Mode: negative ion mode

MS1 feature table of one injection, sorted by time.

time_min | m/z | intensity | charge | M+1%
17.77 | 1211.899 | 5.9e1 | - | -
17.77 | 615.449 | 4.5e1 | - | -
17.77 | 1001.810 | 4.3e1 | - | -
17.77 | 1223.882 | 3.3e1 | - | -
17.78 | 101.936 | 6.0e1 | - | -
17.78 | 1137.854 | 5.8e1 | - | -
17.78 | 899.681 | 5.1e1 | - | -
17.78 | 1150.894 | 4.9e1 | - | -
17.78 | 199.859 | 4.6e1 | - | -
17.78 | 134.899 | 4.5e1 | - | -
17.78 | 1240.907 | 3.9e1 | - | -
17.78 | 1048.797 | 3.7e1 | - | -
17.78 | 1176.896 | 2.7e1 | - | -
17.78 | 871.658 | 7.4e1 | - | -
17.78 | 1050.804 | 3.4e1 | - | -
17.78 | 201.860 | 2.4e1 | - | -
17.78 | 102.939 | 2.3e1 | - | -
17.79 | 437.349 | 6.7e1 | - | -
17.79 | 1118.868 | 5.4e1 | - | -
17.79 | 1109.894 | 5.4e1 | - | -
17.79 | 205.870 | 3.6e1 | - | -
17.79 | 1167.876 | 2.4e1 | - | -
17.79 | 706.492 | 2.0e1 | - | -
17.82 | 567.718 | 7.0e1 | - | -
17.83 | 142.947 | 7.5e1 | - | -
17.83 | 493.729 | 7.3e1 | - | -
17.83 | 117.938 | 6.0e1 | - | -
17.84 | 525.717 | 8.1e1 | - | -
17.86 | 364.797 | 5.3e1 | - | -
17.86 | 710.604 | 4.8e1 | - | -
17.88 | 172.872 | 7.8e1 | - | -
17.88 | 289.803 | 4.8e1 | - | -
17.88 | 208.842 | 4.2e1 | - | -
17.88 | 548.671 | 3.0e1 | - | -
17.89 | 128.882 | 8.3e1 | - | -
17.89 | 163.848 | 7.8e1 | - | -
17.89 | 170.876 | 7.1e1 | - | -
17.89 | 287.805 | 6.7e1 | - | -
17.89 | 207.838 | 6.4e1 | - | -
17.89 | 414.758 | 4.9e1 | - | -
17.89 | 103.922 | 7.6e1 | - | -
17.89 | 157.867 | 7.2e1 | - | -
17.89 | 297.832 | 6.8e1 | - | -
17.89 | 632.633 | 4.6e1 | - | -
17.89 | 694.571 | 2.9e1 | - | -
17.89 | 299.832 | 2.8e1 | - | -
17.90 | 253.843 | 6.8e1 | - | -
17.90 | 560.690 | 5.9e1 | - | -
17.90 | 726.569 | 4.9e1 | - | -
17.90 | 515.686 | 4.7e1 | - | -
17.90 | 648.634 | 3.8e1 | - | -
17.90 | 708.611 | 3.5e1 | - | -
17.90 | 745.570 | 2.7e1 | - | -
17.91 | 687.638 | 7.4e1 | - | -
17.91 | 378.786 | 3.8e1 | - | -
17.91 | 827.529 | 3.0e1 | - | -
17.91 | 209.840 | 2.6e1 | - | -
17.91 | 291.807 | 2.6e1 | - | -
17.92 | 379.789 | 5.8e1 | - | -
17.92 | 566.716 | 5.7e1 | - | -
17.92 | 362.794 | 4.4e1 | - | -
17.92 | 363.793 | 4.3e1 | - | -
17.92 | 607.693 | 3.7e1 | - | -
17.92 | 767.563 | 3.4e1 | - | -
17.92 | 839.512 | 3.3e1 | - | -
17.92 | 796.522 | 2.8e1 | - | -
17.93 | 683.638 | 6.2e1 | - | -
17.93 | 542.714 | 3.9e1 | - | -
17.93 | 376.804 | 3.7e1 | - | -
17.93 | 135.906 | 3.3e1 | - | -
17.93 | 829.544 | 3.1e1 | - | -
17.93 | 746.563 | 2.2e1 | - | -
17.93 | 146.889 | 1.8e1 | - | -
17.94 | 424.791 | 8.1e1 | - | -
17.94 | 759.583 | 6.5e1 | - | -
17.94 | 638.663 | 6.2e1 | - | -
17.94 | 800.575 | 4.8e1 | - | -
17.94 | 377.805 | 3.8e1 | - | -
17.94 | 129.884 | 3.6e1 | - | -
17.94 | 790.574 | 3.6e1 | - | -
17.94 | 346.789 | 3.5e1 | - | -
17.94 | 773.580 | 3.4e1 | - | -
17.94 | 753.582 | 3.2e1 | - | -
17.94 | 558.698 | 2.9e1 | - | -
17.94 | 264.871 | 2.7e1 | - | -
17.94 | 493.723 | 2.7e1 | - | -
17.94 | 825.546 | 2.4e1 | - | -
17.94 | 647.631 | 1.8e1 | - | -
17.94 | 105.939 | 1.7e1 | - | -
17.94 | 658.644 | 7.3e1 | - | -
17.94 | 755.578 | 5.4e1 | 1 | 55
17.94 | 582.708 | 5.3e1 | - | -
17.94 | 422.798 | 3.2e1 | - | -
17.94 | 682.639 | 2.3e1 | - | -
17.94 | 870.527 | 2.1e1 | - | -
17.95 | 683.650 | 5.6e1 | - | -
17.95 | 749.571 | 3.3e1 | - | -
17.95 | 681.643 | 3.0e1 | - | -
17.95 | 831.554 | 2.9e1 | - | -
17.95 | 100.938 | 2.6e1 | - | -
